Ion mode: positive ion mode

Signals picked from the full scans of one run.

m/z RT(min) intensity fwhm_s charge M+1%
732.238 10.22 1.6e1 7 - -
354.258 10.23 5.3e1 3 - -
701.309 10.23 4.1e1 5 - -
730.231 10.25 6.1e1 4 - -
702.298 10.25 1.5e1 5 - -
368.123 10.27 2.6e1 6 - -
390.301 10.27 2.2e1 4 - -
135.119 10.27 2.1e1 5 - -
338.222 10.27 1.8e1 3 - -
111.525 10.27 1.8e1 17 - -
366.128 10.27 3.0e1 5 - -
346.285 10.28 6.2e1 6 - -
659.316 10.29 5.4e1 4 - -
730.243 10.29 4.7e1 4 - -
130.011 10.31 1.9e1 21 - -
141.965 10.33 4.5e1 12 - -
113.968 10.33 4.9e1 11 - -
337.229 10.34 5.5e1 6 - -
477.251 10.34 3.2e1 7 - -
1032.445 10.34 3.2e1 6 1 53
139.991 10.35 3.1e1 6 - -
368.131 10.35 1.9e1 2 - -
141.962 10.36 4.4e1 15 - -
241.881 10.36 1.4e1 8 - -
381.247 10.38 4.4e1 7 - -
115.970 10.38 2.0e1 6 - -
367.630 10.38 1.5e1 10 - -
366.128 10.38 1.9e1 3 - -
145.952 10.38 1.4e1 5 - -
128.956 10.39 3.4e1 5 - -
404.325 10.41 2.2e1 8 - -
112.521 10.43 1.5e1 7 - -
158.010 10.45 2.1e1 5 - -
521.237 10.45 1.8e1 6 - -
381.242 10.46 2.1e1 3 - -
143.963 10.47 2.0e1 10 - -
130.976 10.48 2.9e1 8 - -
229.145 10.48 1.5e1 3 - -
659.324 10.49 7.0e1 15 - -
704.285 10.49 6.1e1 8 2 70
677.330 10.49 5.5e1 8 - -
696.369 10.49 5.2e1 5 - -
367.633 10.49 3.5e1 5 - -
186.962 10.49 3.2e1 4 - -
728.239 10.49 2.0e1 3 - -
703.286 10.49 1.7e1 4 - -
732.235 10.49 5.1e1 6 - -
368.129 10.49 4.9e1 17 - -
355.262 10.49 3.7e1 9 - -
1043.431 10.49 2.4e1 3 1 87
1376.594 10.49 2.4e1 5 - -
366.631 10.49 1.9e1 4 - -
1353.603 10.49 1.6e1 6 - -
516.288 10.50 3.3e1 11 - -
734.246 10.50 2.0e1 4 - -
366.638 10.50 1.8e1 3 - -
352.298 10.50 1.6e1 4 - -
569.203 10.51 2.5e1 4 - -
115.972 10.52 2.3e1 13 - -
358.139 10.52 1.9e1 5 - -
336.251 10.53 2.8e1 4 - -
286.114 10.53 1.6e1 8 - -
706.788 10.54 3.3e1 11 - -
633.218 10.54 2.1e1 3 - -
733.242 10.55 4.3e1 8 - -
706.776 10.55 2.7e1 5 - -
1049.445 10.55 1.8e1 6 - -
577.236 10.55 1.6e1 5 - -
593.198 10.55 2.0e1 6 - -
571.199 10.55 2.0e1 6 - -
128.956 10.56 3.1e1 23 - -
673.262 10.57 4.6e1 5 - -
659.313 10.58 5.2e1 10 - -
355.267 10.58 2.7e1 4 - -
1048.430 10.58 2.0e1 7 - -
569.212 10.59 2.0e1 8 - -
715.283 10.60 2.6e1 10 - -
540.266 10.60 3.8e1 3 - -
1152.557 10.61 3.0e1 5 - -
368.624 10.61 1.9e1 7 - -
733.238 10.62 3.2e1 9 - -
540.277 10.63 4.6e1 4 - -
704.266 10.63 3.5e1 4 - -
186.961 10.63 3.3e1 8 - -
660.317 10.63 2.5e1 4 - -
617.214 10.63 2.4e1 4 - -
368.617 10.63 2.0e1 5 - -
458.239 10.65 1.9e1 5 - -
453.222 10.65 1.4e1 5 - -
336.245 10.66 1.9e1 4 - -
113.017 10.66 1.4e1 5 - -
704.278 10.67 4.2e1 7 - -
593.213 10.68 2.7e1 7 - -
729.226 10.68 1.4e1 4 - -
733.250 10.69 3.3e1 6 - -
715.289 10.70 2.1e1 5 - -
286.117 10.70 1.7e1 3 - -
677.327 10.71 4.0e1 8 - -
659.325 10.71 3.8e1 4 - -
540.270 10.71 3.7e1 7 - -
